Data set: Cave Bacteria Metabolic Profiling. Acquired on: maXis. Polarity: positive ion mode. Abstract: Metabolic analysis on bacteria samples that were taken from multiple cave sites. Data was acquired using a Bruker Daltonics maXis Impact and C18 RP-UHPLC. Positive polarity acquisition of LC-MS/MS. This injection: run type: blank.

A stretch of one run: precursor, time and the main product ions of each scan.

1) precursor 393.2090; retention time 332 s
Mass = 149.023 221.151 235.122 267.109 270.986 311.167 347.191 375.817 385.185 393.208
I = 302 119 126 140 119 158 190 135 147 999

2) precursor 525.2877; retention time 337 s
Mass = 180.990 238.097 240.098 241.032 313.202 334.109 346.124 361.060 456.224 525.288
I = 96 104 101 111 127 99 103 95 120 999

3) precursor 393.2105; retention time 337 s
Mass = 114.089 116.986 149.044 154.963 181.057 277.114 281.055 285.091 309.154 393.210
I = 140 193 138 185 165 140 197 142 156 999

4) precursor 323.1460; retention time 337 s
Mass = 215.032 215.086 233.103 251.126 260.018 278.021 290.022 308.031 313.201 323.146
I = 94 99 145 285 142 362 171 142 87 999

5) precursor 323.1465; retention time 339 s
Mass = 84.965 97.064 138.030 233.107 248.020 251.125 260.011 290.018 308.030 323.147
I = 110 120 180 128 173 264 178 301 208 999

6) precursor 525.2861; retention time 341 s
Mass = 172.095 263.913 275.049 283.909 330.007 341.248 433.071 461.021 488.715 525.287
I = 143 84 104 105 84 85 92 96 87 999

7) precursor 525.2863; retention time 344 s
Mass = 172.095 238.006 295.193 335.013 358.034 378.029 427.986 443.450 522.788 525.288
I = 85 97 81 80 78 87 76 96 85 999

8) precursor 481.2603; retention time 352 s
Mass = 107.083 146.994 172.097 173.074 225.076 254.099 255.097 283.089 340.885 481.261
I = 74 70 203 74 75 318 101 131 70 999

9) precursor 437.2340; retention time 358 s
Mass = 86.060 90.980 105.036 155.079 212.091 238.076 240.086 249.106 273.121 437.235
I = 107 102 97 167 158 201 175 107 113 999

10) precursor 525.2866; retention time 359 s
Mass = 144.101 158.081 172.094 219.016 236.007 249.101 254.096 270.071 304.173 525.287
I = 92 159 100 89 95 111 145 104 89 999

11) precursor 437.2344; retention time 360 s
Mass = 97.967 130.084 172.099 199.140 213.093 225.028 264.928 277.965 371.215 437.234
I = 139 236 213 108 164 107 130 111 168 999

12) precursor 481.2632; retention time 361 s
Mass = 58.923 110.978 172.097 186.116 249.115 253.149 254.096 294.850 357.221 481.259
I = 63 65 160 76 67 111 243 68 63 999

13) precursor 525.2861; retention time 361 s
Mass = 136.075 158.101 159.015 183.068 183.157 227.114 273.141 303.148 362.008 525.288
I = 82 82 88 95 90 88 117 128 94 999

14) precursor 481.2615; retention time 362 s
Mass = 151.083 172.095 187.030 213.959 276.888 285.106 307.091 335.960 342.859 481.260
I = 114 349 106 120 106 130 120 109 102 999

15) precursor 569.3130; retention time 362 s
Mass = 110.072 126.130 200.196 293.065 313.141 336.951 337.114 355.949 567.295 569.315
I = 128 124 135 136 150 121 128 126 152 999

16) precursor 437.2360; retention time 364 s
Mass = 113.062 129.990 139.066 201.027 212.093 225.924 246.095 279.050 293.014 437.235
I = 93 93 88 99 129 102 88 90 88 999

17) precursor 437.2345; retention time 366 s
Mass = 152.813 172.098 177.049 187.999 197.123 211.994 212.087 350.160 435.296 437.238
I = 113 157 130 89 89 101 123 96 93 999

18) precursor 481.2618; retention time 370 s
Mass = 172.096 200.126 235.092 239.083 240.086 243.071 254.095 265.012 285.129 481.261
I = 102 67 67 64 66 109 94 66 61 999

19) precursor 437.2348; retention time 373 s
Mass = 118.884 126.982 172.096 208.938 211.154 255.015 281.176 318.056 356.150 437.236
I = 91 86 135 94 116 86 95 98 95 999

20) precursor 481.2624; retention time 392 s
Mass = 172.098 174.994 205.103 243.120 254.102 255.114 280.906 287.056 290.985 481.260
I = 217 75 85 67 111 69 68 73 74 999

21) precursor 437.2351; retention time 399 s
Mass = 116.982 155.054 163.038 196.128 248.158 267.100 330.303 402.450 421.199 437.235
I = 93 97 103 82 77 78 83 77 80 999

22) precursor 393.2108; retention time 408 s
Mass = 113.057 163.145 167.045 197.135 201.111 307.089 327.183 334.206 375.980 393.209
I = 114 106 111 116 111 108 127 154 118 999

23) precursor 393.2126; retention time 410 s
Mass = 92.917 94.029 98.985 101.950 164.111 246.136 303.134 307.193 315.238 321.148
I = 729 887 774 999 763 741 842 819 763 819

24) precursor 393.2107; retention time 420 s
Mass = 131.117 149.028 151.002 221.183 229.165 279.937 279.980 345.245 351.182 393.208
I = 126 110 110 133 126 122 110 121 164 999

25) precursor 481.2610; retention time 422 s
Mass = 87.046 100.076 128.959 158.082 172.093 254.101 269.024 421.231 473.538 481.262
I = 157 67 66 96 124 81 68 84 72 999

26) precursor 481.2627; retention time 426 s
Mass = 84.966 130.086 172.098 186.111 197.127 215.033 288.925 381.263 412.062 481.262
I = 69 67 194 104 62 67 76 63 68 999

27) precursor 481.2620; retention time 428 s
Mass = 86.062 87.043 162.042 171.012 172.097 186.115 301.143 346.165 382.160 481.260
I = 78 70 57 70 105 67 106 63 60 999

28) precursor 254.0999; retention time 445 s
Mass = 87.043 101.057 131.007 144.094 172.100 173.106 184.032 193.102 213.037 214.044
I = 290 143 116 141 247 123 383 95 999 240

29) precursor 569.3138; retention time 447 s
Mass = 134.081 145.103 177.983 186.119 232.054 293.170 301.140 327.226 356.200 569.315
I = 99 117 96 124 109 96 180 100 97 999

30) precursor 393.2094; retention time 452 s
Mass = 116.967 149.023 153.039 183.995 221.130 229.081 313.117 323.143 347.196 393.208
I = 128 170 131 116 121 135 128 135 116 999

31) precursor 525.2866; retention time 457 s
Mass = 105.030 172.094 173.099 249.108 254.096 301.141 303.169 333.269 367.803 525.287
I = 72 105 89 69 118 80 72 70 70 999

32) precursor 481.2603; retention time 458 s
Mass = 106.065 127.061 130.088 164.922 172.093 343.146 343.218 479.250 479.317 481.262
I = 95 95 166 105 142 93 101 113 87 999

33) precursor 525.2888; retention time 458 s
Mass = 116.072 164.930 172.098 184.890 226.073 254.100 291.230 297.240 506.258 525.288
I = 58 67 93 86 64 68 74 81 70 999

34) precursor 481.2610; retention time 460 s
Mass = 172.096 205.046 212.088 254.097 331.797 343.219 391.913 463.282 479.267 481.262
I = 91 66 74 65 79 69 65 120 66 999

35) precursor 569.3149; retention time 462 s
Mass = 123.110 173.100 254.098 291.186 301.172 311.097 343.230 358.233 414.304 569.318
I = 121 165 119 127 140 106 134 115 124 999

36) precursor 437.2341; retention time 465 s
Mass = 123.079 212.093 213.082 292.867 293.177 306.222 319.146 331.265 390.266 437.235
I = 95 107 93 88 89 85 99 86 89 999

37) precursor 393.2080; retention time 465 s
Mass = 96.015 115.147 140.997 149.023 202.767 214.870 337.101 337.163 391.203 393.209
I = 112 118 110 155 131 110 107 112 158 999

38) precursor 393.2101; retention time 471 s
Mass = 139.839 149.023 178.995 182.096 183.109 184.894 327.100 359.781 391.194 393.209
I = 150 224 117 124 117 128 119 137 202 999

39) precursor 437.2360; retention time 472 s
Mass = 135.927 171.134 184.888 233.219 241.082 286.033 317.303 389.206 435.529 437.234
I = 62 62 143 64 65 62 65 60 60 999

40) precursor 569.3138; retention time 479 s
Mass = 172.099 295.312 297.115 305.246 312.266 379.178 423.884 451.207 566.141 569.312
I = 113 106 132 148 103 99 98 107 103 999

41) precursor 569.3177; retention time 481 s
Mass = 172.095 184.890 193.102 255.103 301.145 327.232 351.810 376.913 402.008 569.313
I = 167 152 118 94 146 150 95 98 97 999

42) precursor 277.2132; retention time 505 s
Mass = 93.032 95.093 112.073 121.026 134.974 139.109 148.880 149.023 202.086 269.811
I = 113 110 83 90 108 85 80 999 83 94

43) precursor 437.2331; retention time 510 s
Mass = 90.974 184.885 186.112 225.082 279.900 320.874 321.141 368.783 401.084 437.233
I = 65 78 58 67 66 68 68 64 76 999

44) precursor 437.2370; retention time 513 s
Mass = 128.952 165.126 184.886 185.882 211.151 239.102 245.068 332.888 421.362 437.233
I = 65 72 155 105 66 62 71 67 153 999

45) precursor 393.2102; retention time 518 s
Mass = 88.046 97.027 122.162 132.006 149.027 163.003 274.058 348.221 349.848 393.210
I = 115 111 120 92 175 90 99 99 91 999

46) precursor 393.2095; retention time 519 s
Mass = 152.993 157.019 170.993 174.989 177.001 184.982 189.006 391.201 391.282 393.208
I = 128 133 143 337 156 132 144 131 150 999

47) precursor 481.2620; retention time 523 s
Mass = 137.095 172.098 184.889 198.123 343.294 393.276 435.265 439.511 479.325 481.262
I = 62 85 145 57 67 61 79 62 67 999

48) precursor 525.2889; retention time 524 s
Mass = 90.976 111.915 158.975 184.887 207.203 316.729 356.140 383.350 393.157 525.289
I = 82 76 121 84 74 83 74 89 92 999

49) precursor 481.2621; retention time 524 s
Mass = 125.101 160.926 172.099 176.150 200.120 203.084 240.083 296.954 443.437 481.260
I = 59 58 210 61 63 53 53 54 62 999

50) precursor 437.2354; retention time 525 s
Mass = 101.061 105.066 127.074 184.887 186.896 389.296 391.185 406.909 434.371 437.234
I = 82 87 95 120 88 102 74 73 77 999

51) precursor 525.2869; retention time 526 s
Mass = 95.085 130.087 184.891 186.115 209.088 332.939 335.184 434.363 523.338 525.286
I = 86 65 96 63 61 62 69 68 85 999

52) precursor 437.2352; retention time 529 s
Mass = 133.105 158.081 164.027 184.888 267.142 332.185 336.765 340.155 435.209 437.236
I = 58 62 59 137 60 59 58 70 72 999

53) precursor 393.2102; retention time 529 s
Mass = 129.909 149.019 160.976 167.002 167.040 184.889 185.014 271.242 391.281 393.210
I = 109 156 117 108 108 217 123 108 119 999

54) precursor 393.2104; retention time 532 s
Mass = 87.042 91.065 119.090 158.087 159.989 163.153 174.991 189.003 221.231 393.210
I = 97 92 93 104 108 92 163 137 121 999

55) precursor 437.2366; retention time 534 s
Mass = 137.097 157.098 162.993 184.887 186.109 273.213 303.228 393.210 397.343 437.235
I = 102 78 78 92 73 77 83 77 80 999

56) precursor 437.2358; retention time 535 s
Mass = 96.094 130.958 147.081 171.111 184.887 185.896 213.111 390.023 435.220 437.234
I = 88 64 53 61 191 73 75 52 57 999

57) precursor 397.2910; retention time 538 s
Mass = 99.043 117.070 117.958 159.000 173.012 189.006 216.101 313.165 395.212 397.292
I = 121 116 161 142 118 184 128 123 185 999

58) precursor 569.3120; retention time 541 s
Mass = 148.926 165.118 226.247 226.945 233.126 243.133 324.885 377.222 471.274 569.315
I = 104 113 102 102 108 142 115 125 109 999

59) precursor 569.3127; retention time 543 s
Mass = 115.074 119.992 163.910 167.997 184.886 202.017 229.011 284.808 497.335 569.313
I = 98 98 101 96 101 101 106 140 95 999

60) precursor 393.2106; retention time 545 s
Mass = 123.115 149.018 158.084 164.121 167.919 184.181 184.886 220.138 265.232 393.209
I = 100 127 146 110 100 96 263 103 99 999

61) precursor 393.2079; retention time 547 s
Mass = 151.007 172.096 175.167 180.992 202.877 203.129 248.123 345.119 348.221 393.208
I = 91 130 101 83 101 97 84 85 143 999

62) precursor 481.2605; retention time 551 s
Mass = 162.995 172.096 184.891 197.785 265.137 362.357 418.381 439.370 459.810 481.260
I = 57 93 90 59 56 51 66 56 61 999

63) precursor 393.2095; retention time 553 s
Mass = 107.091 122.974 158.090 184.890 294.165 349.305 377.342 379.325 391.196 393.211
I = 78 73 86 70 73 89 137 68 70 999

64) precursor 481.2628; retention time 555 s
Mass = 116.993 158.044 172.095 344.219 353.228 378.258 432.766 479.251 479.345 481.261
I = 60 56 143 108 62 66 60 85 81 999

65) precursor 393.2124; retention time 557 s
Mass = 90.976 135.181 158.079 172.097 179.104 186.113 254.109 323.175 333.171 393.213
I = 87 97 78 119 81 91 84 78 84 999

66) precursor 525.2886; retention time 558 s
Mass = 168.957 172.098 178.995 184.889 199.109 397.268 522.597 522.667 523.262 525.289
I = 65 100 65 139 74 67 74 67 79 999

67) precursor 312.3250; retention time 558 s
Mass = 111.117 121.065 130.125 136.121 184.884 186.109 186.204 201.165 240.268 312.326
I = 151 135 122 180 168 135 131 129 124 999

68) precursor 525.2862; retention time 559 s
Mass = 85.966 190.904 197.067 221.121 293.166 297.002 327.032 522.390 522.594 525.288
I = 56 70 59 50 59 52 51 72 89 999

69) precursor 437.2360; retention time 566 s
Mass = 171.119 172.097 184.891 302.982 307.190 331.172 355.177 434.322 435.226 437.234
I = 66 66 117 73 62 73 68 94 85 999

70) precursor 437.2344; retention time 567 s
Mass = 101.059 155.025 155.087 164.922 172.096 184.892 221.210 240.085 435.218 437.236
I = 51 49 46 46 79 96 47 54 55 999

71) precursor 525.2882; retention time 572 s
Mass = 172.100 184.890 205.160 245.911 271.864 284.817 459.824 522.604 523.266 525.287
I = 65 80 69 77 63 68 77 66 78 999

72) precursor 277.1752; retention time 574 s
Mass = 87.046 117.070 121.027 130.083 149.023 149.144 164.083 172.097 212.013 221.095
I = 161 107 166 99 999 99 107 239 201 107

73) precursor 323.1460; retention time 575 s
Mass = 171.996 184.890 245.995 248.014 251.122 260.012 278.020 290.021 308.033 323.146
I = 265 237 379 339 243 734 848 477 999 567

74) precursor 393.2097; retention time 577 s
Mass = 90.972 121.030 147.118 149.023 164.106 172.102 275.093 303.269 391.293 393.207
I = 95 124 92 160 100 98 106 95 179 999

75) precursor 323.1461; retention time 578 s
Mass = 111.077 227.985 245.994 248.015 251.124 260.010 278.022 290.019 308.031 323.143
I = 159 299 286 314 155 622 999 510 609 635

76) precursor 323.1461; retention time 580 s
Mass = 185.892 215.987 245.995 251.125 260.011 278.020 279.024 290.022 308.032 323.145
I = 252 255 470 263 664 999 488 444 758 954

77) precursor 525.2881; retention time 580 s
Mass = 96.086 109.063 190.900 203.180 254.097 293.198 459.823 509.987 522.602 525.287
I = 57 67 143 64 68 59 57 65 58 999

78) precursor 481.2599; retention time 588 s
Mass = 83.083 172.097 173.004 179.139 184.890 343.219 396.238 419.402 479.261 481.261
I = 59 231 60 95 59 88 61 61 89 999

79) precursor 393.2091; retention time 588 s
Mass = 95.089 158.081 172.095 184.889 226.069 280.203 345.272 391.199 391.279 393.210
I = 90 90 131 102 91 84 139 112 79 999

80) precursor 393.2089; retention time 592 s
Mass = 79.045 90.963 97.064 149.021 158.077 181.158 327.143 370.151 391.186 393.209
I = 118 110 107 135 149 127 106 101 134 999

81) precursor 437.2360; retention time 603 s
Mass = 87.048 126.866 135.068 149.133 172.094 186.113 193.882 435.222 435.273 437.236
I = 79 88 75 105 153 193 76 116 86 999

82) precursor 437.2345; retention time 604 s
Mass = 125.130 158.081 163.002 172.096 186.112 268.113 268.147 298.978 409.045 437.235
I = 49 94 49 109 82 93 70 56 60 999

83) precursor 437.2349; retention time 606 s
Mass = 83.086 95.083 109.102 172.095 173.134 186.111 268.113 435.195 435.257 437.235
I = 58 107 59 137 58 75 69 57 56 999

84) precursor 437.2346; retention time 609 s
Mass = 107.967 172.099 186.113 208.071 268.112 289.124 298.195 301.179 394.353 437.234
I = 99 96 136 69 87 64 66 77 90 999

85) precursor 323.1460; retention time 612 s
Mass = 95.088 186.008 201.016 227.987 245.993 260.010 278.020 290.022 308.033 323.145
I = 201 211 241 300 368 999 866 473 931 595

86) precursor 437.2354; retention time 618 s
Mass = 101.081 135.003 145.012 184.888 186.111 187.114 190.907 268.117 269.122 437.234
I = 86 66 82 91 80 115 76 99 77 999

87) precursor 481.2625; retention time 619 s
Mass = 95.083 121.993 163.003 172.095 191.023 315.194 466.222 479.238 479.304 481.262
I = 112 131 107 107 114 143 122 153 117 999

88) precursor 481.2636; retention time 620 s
Mass = 118.062 170.093 172.098 205.046 315.193 340.163 343.221 375.294 398.933 481.261
I = 73 67 141 65 111 73 69 75 71 999

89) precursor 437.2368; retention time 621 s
Mass = 95.085 99.969 141.097 151.151 172.098 202.101 219.113 221.105 389.291 437.236
I = 80 73 74 105 95 78 73 73 77 999

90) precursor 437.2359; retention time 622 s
Mass = 87.046 123.115 172.098 184.888 186.111 187.110 188.094 273.148 435.215 437.235
I = 87 72 153 116 79 72 68 88 72 999

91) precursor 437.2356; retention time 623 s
Mass = 109.100 120.967 168.141 172.097 186.113 208.097 259.202 260.162 435.302 437.234
I = 158 86 99 231 168 94 87 86 113 999

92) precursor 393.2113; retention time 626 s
Mass = 83.086 97.064 134.095 144.095 211.149 274.180 350.175 391.193 391.350 393.208
I = 275 258 230 194 203 183 261 278 469 999

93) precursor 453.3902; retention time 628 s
Mass = 95.087 148.005 148.984 159.090 182.974 242.139 329.152 407.370 451.224 453.394
I = 108 108 103 105 100 103 113 100 166 999

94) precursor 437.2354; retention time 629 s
Mass = 109.102 123.113 162.995 172.099 186.113 198.994 367.978 393.201 435.322 437.235
I = 112 96 147 253 257 109 99 113 107 999

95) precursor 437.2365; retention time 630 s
Mass = 97.072 109.101 151.151 268.113 273.143 287.130 379.205 435.223 435.319 437.237
I = 111 91 150 113 96 91 96 132 91 999

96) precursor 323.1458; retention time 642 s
Mass = 172.096 245.998 251.125 260.010 261.010 278.021 279.022 290.021 308.032 323.145
I = 305 577 213 805 201 999 265 456 591 619

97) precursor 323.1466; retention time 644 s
Mass = 172.096 215.036 215.989 245.995 260.012 278.021 290.021 308.033 309.038 323.147
I = 165 267 148 176 529 596 594 999 148 912

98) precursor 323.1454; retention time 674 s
Mass = 172.097 173.101 197.978 245.996 260.011 260.997 278.023 290.022 308.035 323.144
I = 276 165 160 177 941 184 696 611 999 367

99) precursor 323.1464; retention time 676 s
Mass = 172.095 215.034 227.987 245.996 251.126 260.013 278.023 290.023 308.031 323.148
I = 317 245 362 293 196 468 999 654 768 442

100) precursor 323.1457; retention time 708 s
Mass = 87.042 172.097 184.980 227.984 233.901 260.010 278.020 290.023 308.034 323.145
I = 275 999 367 241 243 936 693 573 907 609

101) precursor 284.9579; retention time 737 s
Mass = 115.962 120.987 182.098 192.875 210.886 215.889 217.888 220.869 228.891 233.903
I = 389 378 412 442 489 357 280 325 999 332

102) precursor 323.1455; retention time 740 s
Mass = 115.965 172.096 215.032 245.997 251.123 260.009 278.023 290.018 308.032 323.144
I = 389 367 327 685 442 511 579 601 999 968

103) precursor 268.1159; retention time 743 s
Mass = 87.043 98.983 101.059 126.092 132.985 172.096 186.110 187.113 201.050 266.192
I = 254 114 999 265 327 221 295 294 112 144

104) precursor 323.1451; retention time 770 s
Mass = 87.042 172.095 197.969 245.994 260.011 278.020 290.022 308.030 309.035 323.145
I = 218 368 203 450 682 500 426 714 214 999

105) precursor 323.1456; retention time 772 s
Mass = 153.982 172.096 233.899 245.993 251.127 260.009 278.021 290.020 308.031 323.145
I = 309 663 319 282 679 676 606 539 999 977

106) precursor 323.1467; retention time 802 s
Mass = 87.043 172.098 215.887 228.891 251.122 260.011 278.023 290.022 308.032 323.146
I = 200 415 226 214 408 417 573 678 681 999

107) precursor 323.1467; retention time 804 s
Mass = 87.043 172.097 238.880 245.995 251.127 260.010 278.021 290.019 308.032 323.147
I = 493 651 287 418 402 470 837 720 873 999

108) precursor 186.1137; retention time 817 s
Mass = 87.045 98.961 101.059 116.974 117.980 118.967 120.974 126.968 127.974 130.958
I = 274 554 679 569 212 999 297 460 174 182

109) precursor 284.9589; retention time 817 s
Mass = 115.964 148.982 192.871 210.884 220.868 228.895 230.863 230.884 233.903 238.882
I = 905 608 999 706 490 376 304 630 306 341

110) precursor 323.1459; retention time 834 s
Mass = 172.096 186.109 227.986 251.125 260.012 261.012 278.022 290.022 308.032 323.148
I = 699 283 269 229 405 374 999 320 687 641

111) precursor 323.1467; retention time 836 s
Mass = 88.048 172.096 184.978 227.985 230.001 260.012 278.023 290.026 308.034 323.149
I = 216 452 330 344 203 633 484 463 560 999
